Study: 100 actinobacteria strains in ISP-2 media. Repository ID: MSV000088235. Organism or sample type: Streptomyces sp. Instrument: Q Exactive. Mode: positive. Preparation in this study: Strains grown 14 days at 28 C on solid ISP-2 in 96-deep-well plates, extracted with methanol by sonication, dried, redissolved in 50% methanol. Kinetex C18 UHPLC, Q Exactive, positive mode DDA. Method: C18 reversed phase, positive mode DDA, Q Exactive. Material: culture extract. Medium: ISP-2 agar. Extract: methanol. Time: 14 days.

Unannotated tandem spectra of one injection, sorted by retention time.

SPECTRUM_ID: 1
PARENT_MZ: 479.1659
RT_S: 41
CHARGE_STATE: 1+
# m/z,Relative
152.071,51
180.065,33
181.049,11
194.081,89
195.084,5
198.076,100
199.079,6
204.065,9
222.076,32
240.086,56
241.090,3
//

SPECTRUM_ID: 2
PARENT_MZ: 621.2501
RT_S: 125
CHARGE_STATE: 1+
# m/z,Relative
100.076,8
102.055,4
112.076,10
113.060,7
122.060,14
130.086,83
150.055,15
168.065,100
169.069,5
196.097,4
//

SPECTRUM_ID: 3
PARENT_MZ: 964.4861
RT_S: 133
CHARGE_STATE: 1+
# m/z,Relative
112.076,1
157.097,1
287.183,1
313.187,1
329.181,1
350.134,2
382.219,3
442.242,1
468.257,1
485.272,1
506.226,2
598.332,1
811.442,1
828.468,29
829.471,7
834.411,1
904.457,2
964.484,100
//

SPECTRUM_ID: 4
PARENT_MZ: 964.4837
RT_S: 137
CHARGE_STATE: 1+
# m/z,Relative
112.076,2
313.188,1
329.182,1
350.135,1
377.145,3
382.220,3
442.241,1
485.271,1
598.331,1
786.565,1
828.468,29
829.473,4
834.412,1
964.484,100
//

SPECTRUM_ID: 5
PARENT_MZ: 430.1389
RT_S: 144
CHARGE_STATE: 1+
# m/z,Relative
116.071,3
214.039,13
263.060,4
280.086,100
281.090,7
298.097,52
299.100,4
//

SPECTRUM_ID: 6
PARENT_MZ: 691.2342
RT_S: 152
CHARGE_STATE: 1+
# m/z,Relative
137.046,100
138.049,3
149.023,4
191.070,8
219.065,16
261.076,76
262.079,7
279.086,63
280.090,7
//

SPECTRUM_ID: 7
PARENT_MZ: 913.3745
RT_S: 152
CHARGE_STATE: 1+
# m/z,Relative
127.039,20
129.055,7
145.049,13
159.065,19
177.076,100
178.079,4
//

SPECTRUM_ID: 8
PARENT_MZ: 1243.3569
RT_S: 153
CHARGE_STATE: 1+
# m/z,Relative
137.046,100
191.070,3
219.065,6
261.076,49
279.086,92
280.090,5
415.125,10
//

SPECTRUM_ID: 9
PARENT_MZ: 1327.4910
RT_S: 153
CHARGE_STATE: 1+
# m/z,Relative
127.039,4
137.046,100
149.023,4
159.065,4
177.076,29
191.070,7
219.065,12
261.076,68
262.079,3
279.086,83
280.089,4
415.125,3
//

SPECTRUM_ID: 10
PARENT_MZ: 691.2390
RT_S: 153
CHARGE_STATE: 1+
# m/z,Relative
137.046,100
149.023,3
191.070,8
219.065,17
261.076,79
262.079,7
279.086,65
280.090,7
//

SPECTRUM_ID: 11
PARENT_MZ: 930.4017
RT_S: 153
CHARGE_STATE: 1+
# m/z,Relative
127.039,16
129.055,6
145.049,11
159.065,15
177.076,100
178.079,4
//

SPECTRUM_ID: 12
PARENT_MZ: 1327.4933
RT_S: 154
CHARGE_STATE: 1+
# m/z,Relative
127.039,3
137.046,100
149.023,3
159.065,4
177.076,24
191.070,6
219.065,11
261.076,64
262.079,3
279.086,81
280.089,6
415.125,3
//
